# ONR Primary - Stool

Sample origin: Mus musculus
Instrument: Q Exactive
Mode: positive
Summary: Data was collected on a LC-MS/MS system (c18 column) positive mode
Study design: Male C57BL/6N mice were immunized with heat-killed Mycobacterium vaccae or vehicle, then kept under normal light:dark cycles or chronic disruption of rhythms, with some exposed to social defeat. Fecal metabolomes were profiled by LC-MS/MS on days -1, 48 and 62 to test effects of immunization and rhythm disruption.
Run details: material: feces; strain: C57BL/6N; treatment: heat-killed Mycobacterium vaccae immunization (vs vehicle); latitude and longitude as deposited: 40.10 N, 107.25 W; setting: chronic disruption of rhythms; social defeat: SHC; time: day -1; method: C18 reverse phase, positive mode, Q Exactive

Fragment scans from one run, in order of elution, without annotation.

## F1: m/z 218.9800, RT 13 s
84.9597 : 1,
134.9988 : 3,
153.0094 : 1,
162.9938 : 3,
172.9780 : 2,
182.9614 : 1,
190.9887 : 20,
191.9892 : 2,
200.9729 : 15,
201.9740 : 1,
218.9838 : 100

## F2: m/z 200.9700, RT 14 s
84.9598 : 8,
116.9883 : 3,
134.9989 : 26,
141.1023 : 6,
153.0094 : 12,
162.9939 : 24,
172.9781 : 11,
190.9887 : 100,
191.9897 : 8,
200.9729 : 24

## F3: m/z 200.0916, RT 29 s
74.0967 : 19,
94.0654 : 6,
108.0807 : 9,
110.0597 : 8,
121.0647 : 6,
122.0599 : 48,
136.0756 : 52,
139.0758 : 6,
140.0703 : 100,
154.0863 : 63,
164.0707 : 8,
182.0446 : 6,
182.0806 : 76,
200.0901 : 89

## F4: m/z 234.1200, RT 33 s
56.0499 : 6,
70.0653 : 9,
74.0603 : 21,
97.0763 : 7,
132.0114 : 7,
174.1039 : 6,
217.0974 : 11,
234.1235 : 100

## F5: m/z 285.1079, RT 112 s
84.0810 : 11,
134.0963 : 100,
197.1283 : 26,
223.2015 : 7

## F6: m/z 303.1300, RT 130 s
144.1031 : 9,
152.1938 : 7,
195.0914 : 100,
207.0923 : 8,
226.2452 : 8,
285.1234 : 99,
295.3514 : 7,
303.1336 : 74

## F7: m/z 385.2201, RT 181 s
146.0705 : 2,
182.0499 : 14,
193.9764 : 1,
194.0489 : 19,
276.1273 : 2,
290.1446 : 3,
350.1654 : 2,
368.1744 : 2,
385.2197 : 100

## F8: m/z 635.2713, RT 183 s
56.0380 : 4,
91.9145 : 5,
140.0705 : 37,
147.9165 : 5,
148.0754 : 31,
168.1193 : 4,
287.1385 : 26,
305.1490 : 100,
374.3497 : 6,
423.2492 : 6

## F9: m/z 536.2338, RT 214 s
54.9265 : 2,
61.9132 : 2,
108.8537 : 2,
132.0403 : 2,
305.2639 : 2,
411.2519 : 2,
500.2154 : 16,
518.2228 : 10,
536.2349 : 100

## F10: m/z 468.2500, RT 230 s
73.0884 : 4,
110.0709 : 5,
145.9068 : 4,
285.1592 : 9,
342.1881 : 4,
343.1652 : 32,
344.1726 : 100,
345.1778 : 6,
367.9494 : 5,
468.2487 : 19

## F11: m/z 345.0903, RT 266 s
95.0857 : 3,
126.1573 : 4,
137.0064 : 4,
228.0480 : 100,
229.0508 : 6,
274.0535 : 30,
327.1530 : 5,
345.0907 : 14

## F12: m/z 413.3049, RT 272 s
93.0702 : 40,
95.0856 : 96,
107.0854 : 89,
109.1012 : 44,
119.0856 : 94,
133.1007 : 42,
145.1012 : 48,
157.1013 : 34,
159.1170 : 46,
161.1324 : 48,
171.1170 : 36,
175.1483 : 35,
213.1637 : 100,
395.2946 : 36

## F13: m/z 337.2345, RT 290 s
91.9122 : 3,
113.1116 : 2,
209.1326 : 13,
319.2215 : 32,
337.2333 : 100

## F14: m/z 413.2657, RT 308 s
95.0859 : 8,
107.0853 : 11,
157.1018 : 9,
369.3144 : 8,
395.2956 : 12,
413.2621 : 100

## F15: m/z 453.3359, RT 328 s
95.0856 : 82,
107.0856 : 65,
109.1010 : 59,
119.0855 : 68,
121.1014 : 50,
133.1012 : 47,
147.1169 : 55,
159.1169 : 76,
161.1326 : 45,
173.1324 : 81,
175.1483 : 100,
201.1635 : 71,
215.1795 : 95,
453.3401 : 79

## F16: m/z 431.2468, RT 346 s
91.9100 : 7,
222.0966 : 6,
395.2235 : 10,
413.2367 : 94,
431.2480 : 100

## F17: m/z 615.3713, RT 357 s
72.0671 : 5,
88.8741 : 5,
277.0897 : 100,
315.7511 : 7,
325.9751 : 7,
523.3221 : 14,
615.3761 : 59

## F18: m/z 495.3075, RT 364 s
86.0965 : 11,
96.9456 : 3,
98.9846 : 3,
125.0000 : 3,
155.0108 : 13,
184.0734 : 100,
386.6700 : 3,
419.2635 : 3,
489.0174 : 3,
495.3046 : 4

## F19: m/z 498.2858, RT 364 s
52.9299 : 6,
85.0113 : 7,
86.0966 : 11,
105.9715 : 7,
126.0219 : 10,
182.9395 : 7,
184.0735 : 100,
185.0768 : 43,
249.0616 : 7,
313.2728 : 13,
355.4023 : 9

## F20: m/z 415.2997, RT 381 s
91.9142 : 7,
115.0367 : 26,
119.0857 : 12,
145.0601 : 8,
415.3029 : 100

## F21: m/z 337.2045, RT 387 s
56.9652 : 1,
59.9390 : 1,
106.1021 : 1,
113.0274 : 1,
138.1100 : 1,
199.8036 : 1,
319.1942 : 24,
319.2320 : 2,
337.2050 : 100

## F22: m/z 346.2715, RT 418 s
138.0387 : 1,
346.2726 : 100

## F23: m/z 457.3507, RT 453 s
58.8904 : 6,
91.8732 : 7,
91.9124 : 10,
115.0367 : 43,
185.1749 : 8,
289.2831 : 8,
454.7341 : 9,
457.3530 : 100

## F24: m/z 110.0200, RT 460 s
67.0545 : 9,
69.0451 : 3,
72.9375 : 13,
77.9990 : 6,
87.0041 : 100,
90.9478 : 8,
96.0094 : 12

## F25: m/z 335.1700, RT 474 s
53.0398 : 2,
65.0179 : 3,
72.9375 : 5,
179.8017 : 3,
223.9529 : 3,
237.0576 : 4,
255.0689 : 5,
283.1111 : 3,
331.1358 : 12,
333.1512 : 32,
335.1667 : 100

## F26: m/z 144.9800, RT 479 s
62.9294 : 21,
103.9556 : 16,
120.9648 : 2,
121.9661 : 100,
144.9822 : 4

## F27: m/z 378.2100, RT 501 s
89.8727 : 5,
307.0043 : 6,
335.1663 : 49,
337.1822 : 100,
355.1934 : 84,
378.2095 : 8

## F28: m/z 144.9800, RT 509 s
62.9295 : 19,
103.9556 : 14,
121.9662 : 100,
144.9822 : 3

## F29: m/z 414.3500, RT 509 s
93.9307 : 4,
150.0675 : 25,
151.0753 : 100,
152.0818 : 7,
154.8232 : 4,
177.0910 : 5,
191.1065 : 29,
218.0123 : 4,
261.7736 : 5,
312.7626 : 4,
414.3478 : 53

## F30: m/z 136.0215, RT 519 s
94.8999 : 3,
109.0760 : 4,
136.0216 : 100

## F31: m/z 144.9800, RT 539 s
62.9294 : 19,
103.9555 : 12,
121.9662 : 100,
144.9820 : 3

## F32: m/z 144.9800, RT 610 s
61.0144 : 4,
62.9294 : 18,
103.9553 : 10,
120.9647 : 7,
121.9662 : 100,
137.0440 : 5

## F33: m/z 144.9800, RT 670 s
50.0600 : 5,
62.9294 : 12,
103.9555 : 11,
120.9651 : 6,
121.9663 : 100,
129.0081 : 6
